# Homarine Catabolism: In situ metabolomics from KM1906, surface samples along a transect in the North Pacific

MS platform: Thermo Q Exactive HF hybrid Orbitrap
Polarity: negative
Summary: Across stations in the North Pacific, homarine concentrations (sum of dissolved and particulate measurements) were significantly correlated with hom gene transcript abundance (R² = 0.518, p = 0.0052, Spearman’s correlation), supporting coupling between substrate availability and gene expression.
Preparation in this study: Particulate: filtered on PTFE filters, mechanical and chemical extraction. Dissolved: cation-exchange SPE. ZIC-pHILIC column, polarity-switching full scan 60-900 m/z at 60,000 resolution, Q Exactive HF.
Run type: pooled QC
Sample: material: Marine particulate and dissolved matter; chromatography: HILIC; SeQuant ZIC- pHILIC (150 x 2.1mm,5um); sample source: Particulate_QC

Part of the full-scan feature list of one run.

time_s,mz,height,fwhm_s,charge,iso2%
199,137.035,2.3e5,32,-,-
199,164.035,6.6e4,10,-,-
199,100.039,6.5e4,25,-,-
200,114.019,1.1e5,4,-,-
200,110.035,7.4e4,7,-,-
200,95.024,6.0e4,7,-,-
200,111.019,5.2e4,5,-,-
201,187.108,3.0e5,43,-,-
201,219.081,1.2e5,24,-,-
201,148.923,1.2e5,10,-,-
201,158.126,5.9e4,8,-,-
202,129.055,8.8e4,21,-,-
202,72.992,7.7e4,12,-,-
202,288.909,7.7e4,18,-,-
202,136.990,7.5e4,18,-,-
202,124.034,4.5e4,15,-,-
203,100.984,1.8e5,115,-,-
204,61.017,1.8e5,8,-,-
204,93.045,1.4e5,31,-,-
204,140.965,7.4e4,18,-,-
204,151.039,5.5e4,13,-,-
205,212.240,1.0e5,13,-,-
206,474.286,7.6e4,9,-,-
206,93.017,5.5e4,11,-,-
207,107.035,4.3e5,4,-,-
207,109.040,4.0e5,4,-,-
207,91.029,2.9e5,4,-,-
207,132.056,2.5e5,5,-,-
207,92.024,1.9e5,3,-,-
207,134.035,1.6e5,12,-,-
207,148.051,8.7e4,14,-,-
207,219.175,7.0e4,19,-,-
208,114.935,1.8e5,5,-,-
208,186.113,1.8e5,18,-,-
208,192.913,1.3e5,16,-,-
208,337.331,7.9e4,52,-,-
208,194.910,7.6e4,16,-,-
208,131.070,4.6e4,10,-,-
209,134.972,6.9e4,18,-,-
209,128.034,5.3e4,8,-,-
209,96.959,2.7e5,7,-,-
209,112.970,6.1e4,13,-,-
209,78.973,4.7e4,10,-,-
210,61.001,2.3e5,18,-,-
210,250.095,1.6e5,16,-,-
211,169.069,1.4e5,20,-,-
211,251.104,8.4e4,16,-,-
211,76.990,7.3e4,23,-,-
211,143.070,5.7e4,27,-,-
212,292.192,7.5e4,12,-,-
212,74.990,5.8e4,24,-,-
212,157.086,5.2e4,4,-,-
212,124.014,4.5e4,13,-,-
213,75.993,6.0e4,12,-,-
213,362.919,4.8e4,8,-,-
215,145.051,1.9e5,6,-,-
215,168.059,6.4e4,7,-,-
216,122.024,2.2e5,31,-,-
216,198.954,8.4e4,34,-,-
216,188.093,6.5e4,10,-,-
216,215.092,5.8e4,6,-,-
216,474.286,5.7e4,12,-,-
216,312.172,5.5e4,13,-,-
216,171.066,5.0e4,6,-,-
217,215.083,6.8e4,13,-,-
217,122.966,4.7e4,6,-,-
218,357.062,7.5e4,13,-,-
220,84.950,2.5e5,11,-,-
220,156.943,6.6e4,8,-,-
220,288.157,1.0e5,30,-,-
220,117.018,7.1e4,36,-,-
221,61.002,1.6e5,13,-,-
221,212.017,1.5e5,96,-,-
221,221.093,8.1e4,14,-,-
221,93.017,6.3e4,6,-,-
222,68.013,1.3e5,9,-,-
222,111.055,9.5e4,13,-,-
222,97.028,5.7e4,8,-,-
223,217.119,3.3e5,27,-,-
223,227.098,1.2e5,40,-,-
223,200.002,8.4e4,19,-,-
223,276.932,5.8e4,8,-,-
224,258.146,1.8e5,38,-,-
224,165.018,8.2e4,26,-,-
224,61.037,5.8e4,8,-,-
225,91.029,3.8e5,4,-,-
225,132.056,3.6e5,4,-,-
225,145.051,3.3e5,6,-,-
225,120.056,2.5e5,4,-,-
225,82.040,2.4e5,11,-,-
225,65.013,2.1e5,8,-,-
225,123.055,2.1e5,4,-,-
225,92.024,2.0e5,5,-,-
225,171.067,1.9e5,5,-,-
225,82.029,1.9e5,25,-,-
225,65.997,1.8e5,16,-,-
225,118.040,1.5e5,4,-,-
225,148.051,1.4e5,6,-,-
225,130.040,1.4e5,7,-,-
225,105.045,1.4e5,9,-,-
225,136.051,1.4e5,12,-,-
225,150.066,1.3e5,6,-,-
225,159.066,1.3e5,6,-,-
225,114.019,1.2e5,8,-,-
225,199.007,1.0e5,55,-,-
225,107.024,9.9e4,5,-,-
225,95.024,9.8e4,13,-,-
225,173.082,9.7e4,7,-,-
225,99.019,7.4e4,11,-,-
225,79.956,4.7e4,6,-,-
226,471.943,1.4e5,8,-,-
226,96.008,1.1e5,17,-,-
226,140.009,9.6e4,30,-,-
227,101.060,3.2e5,199,-,-
227,87.008,2.1e5,29,-,-
227,300.980,1.7e5,21,-,-
227,212.131,1.4e5,17,-,-
227,285.271,7.6e4,10,-,-
228,136.947,9.2e4,70,-,-
228,112.998,8.3e4,12,-,-
229,111.019,2.5e5,22,-,-
229,61.017,1.9e5,18,-,-
230,74.993,3.0e5,12,-,-
230,194.076,1.7e5,40,-,-
230,272.884,1.1e5,38,-,-
230,210.931,1.6e5,30,-,-
230,336.899,1.5e5,27,-,-
230,215.082,6.4e4,7,-,-
230,257.925,6.3e4,5,-,-
230,74.990,6.2e4,8,-,-
230,138.940,6.2e4,8,-,-
231,164.001,1.6e5,26,-,-
231,171.102,8.0e4,19,-,-
231,288.909,7.6e4,16,-,-
231,474.286,7.3e4,42,-,-
231,156.943,6.8e4,30,-,-
231,93.019,5.3e4,5,-,-
232,146.024,8.3e4,58,-,-
232,204.052,6.7e4,11,-,-
232,134.972,6.0e4,12,-,-
232,178.027,5.5e4,23,-,-
233,132.056,2.7e5,4,-,-
233,121.051,1.8e5,8,-,-
233,163.062,1.7e5,10,-,-
233,173.082,1.3e5,6,-,-
233,152.038,7.3e4,13,-,-
233,192.052,7.3e4,25,-,-
233,63.961,7.0e4,61,-,-
234,357.062,6.6e4,21,-,-
235,91.021,4.1e5,128,-,-
235,212.019,1.5e5,12,-,-
235,212.134,1.2e5,10,-,-
235,157.011,9.1e4,27,-,-
235,112.998,6.5e4,5,-,-
235,151.039,5.8e4,14,-,-
237,132.056,2.7e5,4,-,-
237,120.056,2.1e5,6,-,-
238,248.080,9.7e4,21,-,-
238,265.148,9.5e4,81,-,-
238,298.914,5.8e4,6,-,-
239,325.185,3.1e5,397,-,-
239,199.007,9.2e4,25,-,-
239,137.986,5.6e4,9,-,-
240,114.935,2.2e5,29,-,-
240,292.192,8.8e4,29,-,-
240,99.019,5.3e4,6,-,-
241,61.001,2.9e5,37,-,-
241,241.217,8.3e4,32,-,-
241,312.172,6.0e4,13,-,-
241,157.086,5.3e4,13,-,-
241,93.017,4.7e4,11,-,-
241,103.039,6.7e4,44,-,-
241,267.147,6.2e4,6,-,-
241,125.035,5.9e4,13,-,-
242,76.990,7.8e4,33,-,-
242,215.083,6.2e4,11,-,-
242,143.070,6.0e4,7,-,-
243,61.017,2.4e5,14,-,-
243,560.875,5.7e4,8,-,-
244,211.912,2.7e5,7,-,-
244,114.935,2.1e5,14,-,-
244,286.912,1.7e5,34,-,-
244,94.931,6.5e4,6,-,-
244,129.060,5.9e4,5,-,-
245,227.057,6.8e4,15,-,-
245,146.024,6.6e4,7,-,-
246,61.017,3.4e5,8,-,-
246,96.959,3.4e5,169,-,-
246,107.035,2.9e5,5,-,-
246,115.039,2.8e5,50,-,-
246,188.093,6.7e4,27,-,-
246,95.028,6.1e4,6,-,-
246,128.034,5.9e4,13,-,-
247,249.098,1.4e5,94,-,-
247,68.013,1.1e5,11,-,-
247,471.943,8.5e4,13,-,-
247,114.019,6.2e4,6,-,-
247,123.901,6.0e4,9,-,-
248,96.969,6.5e4,42,-,-
248,285.271,6.4e4,7,-,-
